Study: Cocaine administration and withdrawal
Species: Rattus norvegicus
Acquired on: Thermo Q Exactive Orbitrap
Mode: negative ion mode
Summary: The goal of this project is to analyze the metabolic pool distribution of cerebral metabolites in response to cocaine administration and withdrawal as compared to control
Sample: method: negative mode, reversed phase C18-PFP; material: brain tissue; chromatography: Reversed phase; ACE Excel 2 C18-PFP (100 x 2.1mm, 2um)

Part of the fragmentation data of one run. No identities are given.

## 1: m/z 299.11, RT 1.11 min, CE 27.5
- (166.94) 1000
- (168.01) 40

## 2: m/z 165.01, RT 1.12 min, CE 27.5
- (164.95) 1000
- (136.89) 805
- (120.89) 48
- (138.03) 46
- (149.02) 43

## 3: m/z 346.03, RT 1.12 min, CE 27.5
- (210.94) 1000

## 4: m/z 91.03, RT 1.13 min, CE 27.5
- (90.85) 1000
- (70.98) 75
- (58.99) 57
- (89.02) 49

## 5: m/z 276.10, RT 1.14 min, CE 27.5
- (185.96) 1000
- (160.89) 847
- (101.00) 396
- (114.01) 301
- (216.05) 147
- (258.18) 117
- (156.05) 68
- (143.08) 33
- (257.34) 31

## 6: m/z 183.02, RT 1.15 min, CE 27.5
- (165.02) 1000
- (138.99) 61

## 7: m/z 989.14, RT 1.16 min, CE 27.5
- (827.15) 1000
- (485.10) 753
- (665.03) 552
- (749.14) 344
- (911.16) 251
- (605.12) 183
- (707.15) 145
- (826.51) 134
- (767.11) 123
- (869.22) 122
- (323.11) 83
- (383.21) 82
- (929.19) 58
- (971.25) 45
- (587.21) 33
- (707.75) 26

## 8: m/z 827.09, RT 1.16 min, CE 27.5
- (665.10) 1000
- (748.99) 582
- (503.07) 559
- (485.16) 460
- (545.27) 445
- (383.16) 290
- (809.04) 279
- (604.91) 204
- (586.80) 191
- (766.91) 138
- (647.11) 116
- (442.73) 113
- (707.30) 101
- (340.99) 70
- (502.43) 62
- (574.76) 53
- (412.66) 51
- (384.28) 48
- (648.45) 28
- (737.28) 25

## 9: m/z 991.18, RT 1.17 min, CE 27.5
- (828.07) 1000
- (666.06) 673
- (486.18) 496
- (912.18) 479
- (485.16) 475
- (827.22) 350
- (665.04) 339
- (750.02) 267
- (606.02) 186
- (930.09) 146
- (870.30) 133
- (605.05) 126
- (748.99) 101
- (768.07) 95
- (708.27) 95
- (911.39) 94
- (383.14) 66
- (707.19) 56
- (766.98) 34
- (384.20) 33
- (972.01) 31
- (829.14) 30
- (504.08) 29
- (502.87) 28
- (869.38) 28
- (929.33) 24

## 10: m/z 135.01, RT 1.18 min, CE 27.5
- (135.07) 1000
- (91.94) 16

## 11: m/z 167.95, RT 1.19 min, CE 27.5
- (123.95) 1000
- (148.02) 759

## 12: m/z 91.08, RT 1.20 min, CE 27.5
- (90.91) 1000
- (70.99) 98
- (59.01) 64
- (88.87) 46

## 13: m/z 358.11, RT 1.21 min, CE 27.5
- (278.09) 1000
- (276.08) 537
- (279.24) 177
- (277.20) 174
- (233.05) 49
- (261.17) 48
- (341.17) 24

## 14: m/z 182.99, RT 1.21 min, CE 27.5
- (164.95) 1000

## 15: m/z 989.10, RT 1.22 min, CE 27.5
- (827.02) 1000
- (665.02) 873
- (485.15) 475
- (911.25) 306
- (604.98) 294
- (749.04) 280
- (929.03) 129
- (503.10) 115
- (707.19) 113
- (766.82) 108
- (869.25) 89
- (545.19) 79
- (383.16) 51
- (910.64) 41
- (587.02) 39
- (971.07) 37
- (574.82) 36
- (647.01) 35
- (502.46) 26
- (340.96) 25
- (442.89) 22

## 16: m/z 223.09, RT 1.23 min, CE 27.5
- (205.98) 1000
- (205.21) 430

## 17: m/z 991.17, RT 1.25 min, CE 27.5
- (828.09) 1000
- (666.06) 622
- (827.30) 419
- (485.12) 418
- (486.14) 390
- (665.01) 386
- (912.08) 376
- (750.08) 273
- (606.04) 181
- (930.03) 181
- (604.99) 126
- (870.31) 124
- (767.90) 112
- (911.46) 106
- (748.97) 96
- (708.35) 79
- (828.97) 78
- (383.16) 60
- (502.92) 49
- (504.10) 47
- (766.90) 47
- (929.35) 46
- (913.05) 39
- (707.26) 36
- (869.10) 34
- (667.02) 32
- (487.27) 31
- (384.27) 23

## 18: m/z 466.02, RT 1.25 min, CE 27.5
- (223.09) 1000
- (206.09) 241
- (205.19) 77
- (162.02) 62
- (188.04) 43

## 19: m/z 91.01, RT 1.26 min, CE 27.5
- (90.99) 1000
- (70.90) 100
- (59.01) 75
- (88.99) 50

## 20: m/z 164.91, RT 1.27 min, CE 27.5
- (164.98) 1000
- (137.03) 985
- (148.91) 92
- (138.01) 63
- (120.99) 56

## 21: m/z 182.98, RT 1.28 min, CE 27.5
- (165.04) 1000
- (164.31) 55
- (139.03) 27

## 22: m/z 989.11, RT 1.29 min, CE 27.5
- (827.17) 1000
- (665.16) 954
- (911.05) 386
- (604.97) 324
- (749.08) 319
- (503.08) 237
- (545.23) 174
- (766.90) 145
- (707.29) 117
- (971.15) 103
- (929.03) 96
- (664.56) 88
- (869.21) 65
- (647.14) 61
- (340.97) 48
- (574.98) 41
- (485.06) 30
- (587.05) 29
- (502.36) 27
- (383.22) 25
- (442.95) 22

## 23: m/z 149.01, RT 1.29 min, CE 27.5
- (148.93) 1000
- (100.93) 255
- (75.81) 17
- (121.08) 11
- (131.15) 7
- (105.04) 6
- (96.12) 5

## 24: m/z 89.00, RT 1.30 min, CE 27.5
- (88.92) 1000
- (71.04) 7

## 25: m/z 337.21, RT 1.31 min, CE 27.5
- (224.96) 1000
- (206.95) 87
- (226.05) 51
- (154.02) 43
- (111.03) 27

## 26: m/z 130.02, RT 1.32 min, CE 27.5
- (130.13) 1000
- (129.34) 13

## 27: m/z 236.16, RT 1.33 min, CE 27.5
- (192.12) 1000

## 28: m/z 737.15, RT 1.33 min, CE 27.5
- (656.12) 1000
- (698.14) 987
- (707.07) 764
- (677.32) 593
- (575.11) 251
- (626.15) 221
- (596.27) 134
- (616.96) 109
- (719.26) 45
- (664.92) 31
- (700.44) 25
- (657.17) 22

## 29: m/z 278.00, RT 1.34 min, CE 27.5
- (187.98) 1000
- (230.07) 458
- (217.97) 136
- (116.04) 130
- (260.01) 130
- (161.03) 93
- (101.02) 70
- (158.19) 56
- (206.07) 39
- (199.99) 34

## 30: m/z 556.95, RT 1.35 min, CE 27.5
- (277.97) 1000
- (187.98) 122
- (230.10) 50

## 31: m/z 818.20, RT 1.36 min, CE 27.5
- (737.16) 1000
- (758.27) 755
- (779.22) 711
- (788.25) 506
- (677.20) 252
- (656.09) 246
- (698.19) 202
- (707.17) 96
- (485.07) 69
- (617.30) 55
- (626.28) 34
- (596.40) 21

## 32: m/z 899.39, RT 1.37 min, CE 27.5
- (818.21) 1000
- (860.28) 927
- (839.32) 722
- (737.23) 426
- (869.13) 367
- (758.29) 251
- (779.13) 198
- (788.16) 146
- (818.88) 132
- (698.26) 65
- (869.81) 56
- (707.16) 54
- (737.94) 32
- (827.19) 31
- (646.62) 30
- (820.60) 29
- (809.13) 27
- (545.15) 26
- (881.57) 25
- (793.36) 22
- (485.12) 22

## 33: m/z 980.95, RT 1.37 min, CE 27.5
- (899.46) 1000
- (941.45) 797
- (920.54) 561
- (818.46) 458
- (950.51) 314
- (860.31) 218
- (779.62) 160
- (839.31) 120
- (869.16) 100
- (839.94) 93
- (869.76) 91
- (860.98) 90
- (728.63) 46
- (788.14) 41
- (827.21) 37
- (647.25) 33
- (737.74) 31
- (788.86) 31
- (758.33) 28
- (485.24) 25
- (664.99) 20

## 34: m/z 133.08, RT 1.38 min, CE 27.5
- (133.18) 1000
- (87.11) 1
- (100.99) 1
- (104.01) 1
- (115.07) 1
- (114.13) 1
- (88.11) 1

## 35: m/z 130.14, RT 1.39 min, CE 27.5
- (129.98) 1000

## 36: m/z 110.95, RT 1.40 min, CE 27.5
- (110.91) 1000

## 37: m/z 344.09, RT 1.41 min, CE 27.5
- (150.03) 1000
- (133.00) 94
- (300.18) 32

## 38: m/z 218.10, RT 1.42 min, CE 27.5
- (87.95) 1000
- (146.01) 82

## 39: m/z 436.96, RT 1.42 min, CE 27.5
- (218.21) 1000

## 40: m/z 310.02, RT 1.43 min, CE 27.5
- (220.00) 1000
- (262.10) 601
- (148.04) 122
- (250.07) 49
- (292.19) 35
- (291.41) 30
- (161.01) 28
- (101.05) 24
- (231.92) 23
- (189.97) 20

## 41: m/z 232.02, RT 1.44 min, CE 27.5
- (152.04) 1000
- (153.13) 86
- (151.05) 82
- (79.94) 44
- (80.97) 41

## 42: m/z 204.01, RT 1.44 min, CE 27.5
- (159.95) 1000
- (161.04) 39

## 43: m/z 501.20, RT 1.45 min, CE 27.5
- (483.18) 1000
- (465.12) 266
- (471.20) 257
- (484.26) 211
- (439.21) 164
- (421.22) 113
- (409.27) 54
- (466.25) 52
- (379.19) 46
- (427.27) 46
- (391.18) 42
- (472.24) 40
- (453.09) 39
- (347.20) 31
- (440.19) 29
- (447.31) 27
- (283.14) 24
- (422.24) 23
- (457.26) 22
- (397.14) 21
- (378.18) 20

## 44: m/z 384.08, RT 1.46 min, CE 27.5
- (134.87) 1000
- (248.01) 677
- (188.00) 243
- (176.02) 192
- (254.10) 183
- (128.95) 79
- (282.93) 45
- (135.98) 26
- (255.08) 25
- (339.08) 24
- (340.21) 23
- (249.05) 22

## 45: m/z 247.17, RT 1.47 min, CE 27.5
- (117.88) 1000
- (127.90) 508

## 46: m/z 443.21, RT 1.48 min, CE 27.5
- (401.24) 1000
- (326.11) 822
- (399.13) 642
- (381.17) 517
- (425.17) 263
- (357.21) 235
- (402.16) 220
- (400.37) 206
- (382.25) 136
- (327.20) 133
- (355.17) 117
- (339.14) 97
- (340.10) 80
- (383.16) 74
- (282.21) 63
- (426.29) 63
- (358.13) 53
- (314.13) 51
- (356.42) 50
- (284.09) 36

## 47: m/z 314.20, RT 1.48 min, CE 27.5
- (152.00) 1000

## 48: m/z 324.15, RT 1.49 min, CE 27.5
- (161.96) 1000
- (162.94) 51

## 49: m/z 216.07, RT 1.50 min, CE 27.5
- (135.98) 1000
- (79.79) 142
- (80.93) 139
- (215.99) 122
- (137.07) 87

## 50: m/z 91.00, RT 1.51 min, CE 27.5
- (91.00) 1000
- (70.88) 69
- (58.91) 68
- (88.99) 34

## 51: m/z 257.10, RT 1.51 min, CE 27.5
- (166.96) 1000
- (168.05) 74
- (152.07) 62
- (209.00) 48
- (216.08) 42
